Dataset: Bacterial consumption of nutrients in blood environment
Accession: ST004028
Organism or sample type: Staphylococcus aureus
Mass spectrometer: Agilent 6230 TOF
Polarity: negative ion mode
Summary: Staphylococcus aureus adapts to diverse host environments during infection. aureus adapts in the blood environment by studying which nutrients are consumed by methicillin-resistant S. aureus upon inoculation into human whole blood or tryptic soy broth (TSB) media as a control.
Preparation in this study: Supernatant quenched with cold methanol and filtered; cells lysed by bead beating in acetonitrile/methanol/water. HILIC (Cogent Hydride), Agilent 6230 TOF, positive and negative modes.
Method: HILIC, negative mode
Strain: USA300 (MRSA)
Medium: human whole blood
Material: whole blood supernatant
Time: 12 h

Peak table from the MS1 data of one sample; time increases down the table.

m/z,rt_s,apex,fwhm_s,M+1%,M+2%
312.173,666,6.2e3,6,-,-
217.014,667,6.5e3,5,-,-
340.064,667,6.2e3,11,-,-
217.936,667,6.1e3,32,-,-
256.903,667,5.9e3,14,-,-
557.269,668,6.5e3,6,-,-
264.147,669,1.7e4,8,-,-
604.869,669,1.4e4,51,-,-
1038.013,669,7.0e3,6,-,-
274.176,670,3.3e4,10,-,-
145.970,670,1.6e4,18,-,-
291.166,670,1.5e4,10,-,-
275.171,670,7.4e3,12,-,-
872.733,670,5.8e3,13,-,-
152.995,670,5.8e3,7,-,-
542.830,671,1.1e4,74,-,-
224.999,671,6.4e3,7,-,-
706.802,671,5.8e3,59,-,-
364.087,672,3.1e4,11,-,-
181.976,672,2.7e4,88,-,-
594.842,672,1.1e4,53,-,-
281.014,672,6.0e3,29,-,-
94.011,672,6.0e3,61,-,-
220.946,673,1.4e4,27,-,-
250.118,673,8.4e3,7,-,-
762.329,673,7.7e3,7,-,-
730.815,673,7.4e3,35,-,-
176.842,674,1.2e4,106,-,-
830.751,674,7.0e3,40,-,-
814.772,674,6.7e3,57,-,-
63.985,674,6.6e3,36,-,-
758.341,675,7.5e3,5,-,-
544.829,675,6.4e3,87,-,-
748.313,676,1.5e4,7,38,-
647.267,677,6.5e3,7,-,-
378.102,678,2.8e4,10,-,-
662.829,679,8.7e3,43,-,-
281.017,679,7.3e3,17,-,-
732.319,679,5.9e3,8,-,-
310.116,680,6.4e3,4,-,-
362.943,680,6.0e3,24,-,-
728.331,681,3.0e4,6,30,-
339.213,681,1.2e4,13,-,-
682.327,681,9.6e3,7,44,-
216.019,681,7.0e3,19,-,-
262.916,681,6.8e3,21,-,-
192.975,681,5.9e3,15,-,-
266.938,682,1.2e4,7,-,-
385.940,682,6.3e3,27,-,-
262.089,684,1.9e4,18,22,-
334.928,684,7.0e3,44,-,-
223.045,685,2.8e4,29,14,-
239.040,685,2.2e4,11,-,-
155.061,685,1.7e4,8,-,-
279.076,685,1.6e4,26,-,-
306.011,685,1.0e4,11,-,-
775.324,685,9.2e3,10,54,-
214.013,685,7.9e3,5,-,-
373.999,685,6.4e3,7,-,-
441.984,685,6.1e3,7,-,-
358.027,686,9.1e3,8,-,-
252.051,686,8.8e3,11,-,-
212.016,686,8.6e3,12,-,-
1021.648,687,1.1e4,19,-,-
111.867,687,1.1e4,6,-,-
266.937,688,1.2e4,10,-,-
194.099,689,8.0e3,17,-,-
596.839,689,6.0e3,18,-,-
756.822,690,7.3e3,18,-,-
521.913,690,6.5e3,52,-,-
86.986,691,3.2e4,95,-,-
90.133,691,1.4e4,23,-,-
526.855,691,1.1e4,54,-,-
588.892,691,8.7e3,39,-,-
270.056,691,7.1e3,23,-,-
578.866,691,6.6e3,46,-,-
152.992,691,6.6e3,14,-,-
392.882,691,6.4e3,77,-,-
104.953,692,2.5e4,83,-,-
390.881,692,1.3e4,76,-,-
672.852,692,9.4e3,56,-,-
379.155,692,6.0e3,25,-,-
198.954,693,1.0e4,60,-,-
301.000,693,7.8e3,12,-,-
199.068,694,2.0e4,7,-,-
458.868,694,1.1e4,61,-,-
57.976,694,1.0e4,190,-,-
240.929,694,8.2e3,31,-,-
293.045,694,7.0e3,19,-,-
172.946,695,1.7e4,54,-,-
306.919,695,1.4e4,54,-,-
182.987,695,1.3e4,165,-,-
374.906,695,9.9e3,50,-,-
510.880,695,7.1e3,34,-,-
460.868,695,6.1e3,55,-,-
238.931,696,2.0e4,56,-,-
452.921,696,1.7e4,49,-,-
180.839,696,8.1e3,88,-,-
286.027,697,2.6e4,29,-,-
96.969,697,2.0e4,105,-,-
442.894,697,9.6e3,43,-,-
178.943,697,7.6e3,17,-,-
192.974,697,7.4e3,7,-,-
192.937,697,7.3e3,7,-,-
308.918,697,6.9e3,37,-,-
324.892,698,6.0e3,15,-,-
66.000,698,5.9e3,25,-,-
333.934,698,5.8e3,40,-,-
256.955,699,2.3e4,17,-,-
318.116,699,2.3e4,21,-,-
188.969,699,1.3e4,19,-,-
280.924,699,8.2e3,9,-,-
289.054,699,6.7e3,18,-,-
196.027,699,6.0e3,8,-,-
459.216,699,6.0e3,31,-,-
283.008,700,2.4e4,11,-,-
220.955,700,2.0e4,12,-,-
421.144,700,1.9e4,8,-,-
375.138,700,1.3e4,9,-,-
365.034,700,1.2e4,11,-,-
1038.001,700,1.1e4,43,-,-
636.981,700,1.0e4,7,-,-
443.133,700,1.0e4,9,-,-
250.129,700,8.6e3,31,-,-
312.170,700,8.2e3,60,-,-
299.167,700,8.1e3,6,-,-
297.045,701,2.6e4,9,20,-
194.973,701,2.5e4,50,-,-
349.060,701,2.0e4,8,-,-
203.055,701,1.9e4,8,-,-
417.048,701,1.7e4,9,-,-
191.102,701,1.4e4,8,-,-
159.064,701,1.3e4,11,-,-
485.033,701,1.2e4,8,-,-
501.007,701,1.2e4,9,-,-
568.996,701,1.0e4,9,-,-
217.021,701,9.9e3,20,-,-
449.156,701,9.5e3,7,-,-
553.021,701,9.4e3,8,-,-
621.006,701,6.6e3,8,-,-
177.067,701,6.6e3,14,-,-
652.957,701,6.5e3,7,-,-
704.963,701,6.5e3,8,-,-
584.972,701,6.2e3,7,-,-
558.967,701,5.9e3,8,-,-
516.982,701,5.8e3,8,-,-
145.045,702,2.5e4,8,-,-
160.954,702,1.4e4,23,-,-
433.021,702,1.2e4,8,-,-
203.965,702,1.2e4,29,-,-
241.086,702,1.1e4,13,-,-
216.020,702,8.6e3,8,-,-
205.964,702,8.1e3,8,-,-
344.991,702,7.2e3,17,-,-
251.098,702,6.2e3,14,-,-
177.063,702,6.1e3,12,-,-
274.949,703,2.8e4,24,-,-
297.150,703,1.4e4,156,-,-
89.024,703,1.2e4,51,-,-
248.039,703,9.8e3,63,-,-
334.933,703,9.6e3,29,-,-
344.997,703,7.3e3,19,-,-
287.071,703,6.1e3,8,-,-
490.979,703,6.0e3,8,-,-
325.183,704,2.9e4,155,26,-
156.962,704,1.9e4,29,-,-
286.951,704,1.8e4,22,-,-
222.955,704,1.2e4,14,-,-
203.968,704,1.0e4,17,-,-
224.997,704,9.6e3,31,-,-
340.067,704,7.1e3,81,-,-
360.986,704,6.2e3,11,-,-
135.970,705,3.0e4,171,-,-
145.976,705,1.7e4,8,-,-
339.218,705,1.5e4,24,-,-
176.946,705,1.3e4,21,-,-
141.985,705,1.1e4,32,-,-
296.978,705,9.3e3,7,-,-
178.946,705,8.6e3,7,-,-
224.948,705,7.4e3,18,-,-
289.061,705,7.0e3,12,-,-
517.256,705,6.7e3,32,-,-
197.026,705,6.2e3,7,-,-
748.317,705,6.1e3,7,-,-
124.990,706,1.7e4,70,-,-
130.960,706,1.6e4,35,-,-
217.018,706,1.2e4,15,-,-
157.008,706,1.1e4,35,-,-
226.048,706,1.1e4,47,-,-
279.072,706,8.8e3,8,-,-
92.928,706,7.4e3,58,-,-
605.141,706,6.1e3,33,-,-
549.079,707,1.4e4,10,-,-
242.096,707,6.0e3,22,-,-
462.877,707,5.8e3,23,-,-
155.007,708,3.3e4,17,-,-
134.948,708,2.1e4,9,-,-
493.015,708,9.6e3,8,-,-
291.166,708,7.2e3,4,-,-
162.940,708,7.2e3,10,-,-
63.989,708,6.7e3,9,-,-
446.903,708,6.5e3,8,-,-
136.863,709,2.0e4,13,-,-
294.950,709,1.9e4,14,30,-
148.951,709,1.7e4,11,-,-
362.939,709,1.3e4,6,-,-
326.907,709,9.0e3,15,-,-
259.076,709,8.7e3,9,-,-
150.947,709,8.3e3,18,-,-
300.920,709,7.6e3,9,-,-
189.933,709,6.6e3,4,-,-
103.976,710,2.9e4,21,-,-
153.973,710,2.6e4,16,-,-
190.928,710,2.5e4,10,-,-
160.975,710,2.4e4,67,-,-
216.939,710,1.3e4,4,-,-
424.909,710,1.2e4,5,-,-
718.303,710,1.1e4,10,56,53
274.955,710,1.1e4,4,-,-
273.958,710,7.4e3,18,-,-
340.941,710,6.8e3,7,-,-
514.891,710,6.7e3,95,-,-
322.936,710,6.1e3,7,-,-
492.889,710,6.1e3,7,-,-
172.940,711,2.6e4,16,-,-
522.323,711,6.3e3,26,-,-
398.910,711,6.3e3,10,-,-
164.835,712,2.4e4,18,-,-
180.895,712,2.4e4,15,-,-
126.881,712,1.6e4,18,-,-
128.877,712,1.1e4,18,-,-
182.891,712,1.0e4,11,-,-
320.890,712,8.1e3,15,-,-
280.931,712,7.7e3,5,-,-
622.845,712,6.3e3,4,-,-
358.919,712,5.9e3,6,-,-
243.950,712,5.9e3,16,-,-
275.052,712,5.8e3,6,-,-
121.943,713,1.2e4,21,-,-
497.302,713,7.4e3,19,-,-
158.846,713,6.6e3,16,-,-
238.857,713,5.9e3,16,-,-
356.921,715,2.1e4,82,-,-
440.887,715,1.7e4,75,-,-
496.307,715,7.7e3,22,-,-
524.846,715,7.4e3,60,-,-
330.925,715,7.3e3,20,-,-
456.864,716,8.0e3,32,-,-
362.936,716,7.9e3,15,-,-
90.134,717,1.1e4,9,-,-
690.788,717,6.8e3,14,-,-
658.818,717,6.5e3,64,-,-
560.826,717,6.2e3,48,-,-
174.859,718,1.0e4,10,-,-
508.870,718,9.1e3,28,-,-
460.877,718,8.9e3,67,-,-
654.806,718,7.3e3,37,-,-
628.807,718,6.9e3,65,-,-
716.782,718,6.6e3,65,-,-
495.303,719,1.7e4,21,-,-
570.844,719,1.4e4,66,-,-
294.885,719,1.1e4,46,-,-
136.988,719,1.1e4,35,-,-
528.864,719,6.8e3,18,-,-
388.878,720,1.0e4,27,-,-
554.864,720,8.9e3,12,-,-
339.200,720,8.1e3,18,-,-
145.975,720,6.0e3,27,-,-
191.944,721,8.6e3,28,-,-
111.861,721,7.9e3,12,-,-
638.824,721,7.5e3,62,-,-
362.876,721,7.4e3,18,-,-
690.783,721,7.1e3,47,-,-
358.922,721,6.3e3,8,-,-
544.844,722,1.1e4,77,-,-
262.936,722,7.5e3,19,-,-
169.873,722,6.7e3,18,-,-
231.956,722,6.5e3,9,-,-
187.859,722,6.3e3,16,-,-
758.763,722,6.2e3,56,-,-
476.858,723,1.3e4,71,-,-
590.835,723,9.4e3,64,-,-
424.893,723,7.7e3,26,-,-
326.911,723,7.1e3,26,-,-
171.866,723,6.7e3,7,-,-
182.985,723,6.3e3,9,-,-
215.012,724,1.8e4,12,-,-
1021.607,724,1.1e4,15,-,-
700.798,724,7.8e3,57,-,-
318.916,724,7.6e3,16,-,-
258.931,725,1.8e4,12,-,-
240.951,725,1.6e4,12,-,-
606.816,725,1.3e4,65,30,-
274.951,725,9.6e3,15,-,-
334.919,725,8.8e3,17,-,-
586.822,725,8.5e3,56,-,-
300.926,725,7.0e3,29,-,-
648.799,726,6.6e3,32,-,-
346.900,727,6.3e3,28,-,-
188.892,728,2.7e4,20,-,-
190.894,728,2.0e4,7,-,-
246.852,728,1.8e4,21,-,-
192.888,728,1.7e4,19,-,-
250.847,728,1.7e4,19,-,-
146.902,728,1.0e4,9,-,-
198.925,728,8.7e3,12,-,-
518.838,728,8.2e3,68,-,-
252.901,728,7.4e3,24,-,-
386.897,728,7.1e3,11,-,-
324.927,728,6.7e3,30,-,-
140.866,729,2.3e4,21,-,-
248.850,729,2.1e4,20,-,-
656.878,729,1.1e4,78,-,-
175.827,729,8.7e3,22,-,-
326.757,729,7.4e3,5,-,-
324.756,729,6.5e3,6,-,-
392.894,730,1.1e4,66,-,-
186.855,730,1.0e4,23,-,-
197.852,730,9.8e3,14,-,-
148.949,730,9.5e3,48,-,-
195.854,730,9.0e3,19,-,-
420.892,730,7.4e3,68,-,-
252.843,730,6.6e3,18,-,-
200.919,730,6.3e3,15,-,-
402.913,731,1.3e4,35,35,32
192.923,731,8.1e3,17,-,-
199.849,732,7.1e3,17,-,-
330.917,733,7.2e3,15,-,-
258.937,734,1.6e4,33,-,-
419.894,734,7.9e3,49,-,-
262.934,735,1.1e4,26,-,-
522.850,735,9.7e3,59,-,-
294.943,735,8.3e3,34,-,-
190.950,737,6.4e3,9,-,-
357.925,737,5.9e3,64,-,-
284.931,738,2.5e4,82,-,-
548.848,738,1.4e4,57,-,-
190.889,739,1.6e4,21,-,-
532.864,740,6.5e3,43,-,-
632.816,741,1.4e4,49,28,-
538.833,741,1.1e4,58,-,-
408.874,741,1.1e4,38,-,-
502.858,742,2.4e4,57,-,-
564.830,742,1.6e4,45,-,-
694.789,742,7.8e3,48,-,-
234.945,742,7.2e3,24,-,-
720.789,742,6.8e3,49,-,-
418.892,743,3.0e4,50,-,-
486.878,743,1.8e4,63,-,-
305.918,743,1.2e4,48,-,-
1037.994,743,7.4e3,18,-,-
616.836,744,1.0e4,49,-,-
1022.659,744,8.2e3,14,57,-
268.936,745,8.0e3,34,-,-
278.915,745,7.2e3,4,-,-
700.803,745,7.2e3,20,-,-
316.927,745,6.5e3,6,-,-
678.803,745,6.1e3,63,-,-
736.773,746,7.1e3,43,-,-
492.840,746,6.0e3,19,-,-
762.771,746,5.9e3,48,-,-
648.798,747,6.5e3,44,-,-
90.134,748,9.3e3,11,-,-
234.943,748,6.1e3,4,-,-
674.801,749,1.0e4,64,-,-
190.932,750,1.1e4,7,-,-
652.806,751,7.5e3,50,-,-
402.908,752,1.0e4,11,-,-
278.911,752,7.7e3,5,-,-
668.791,752,7.5e3,49,-,-
542.844,752,6.6e3,60,-,-
273.959,752,6.4e3,22,-,-
610.826,752,6.2e3,28,-,-
340.932,753,6.5e3,17,-,-
516.847,753,6.4e3,53,-,-
267.939,753,5.9e3,35,-,-
386.896,755,1.1e4,48,-,-
181.976,756,1.8e4,31,-,-
554.855,757,6.6e3,7,-,-
412.892,758,1.2e4,46,-,-
612.828,759,8.0e3,61,-,-
168.955,759,7.9e3,7,-,-
480.873,759,6.7e3,25,-,-
176.829,760,1.3e4,9,-,-
378.138,760,1.1e4,7,-,-
362.922,760,6.8e3,13,-,-
246.943,760,6.5e3,7,-,-
308.932,761,1.7e4,79,-,-
508.865,761,8.2e3,52,-,-
550.846,761,6.0e3,36,-,-
110.984,762,1.5e4,35,-,-
190.945,762,1.4e4,8,-,-
136.985,762,1.1e4,12,-,-
291.942,762,8.7e3,31,-,-
196.956,762,5.8e3,13,-,-
186.964,763,9.4e3,38,-,-
182.978,763,9.4e3,35,-,-
482.865,763,7.1e3,17,-,-
202.961,764,1.1e4,26,-,-
388.889,764,9.2e3,22,-,-
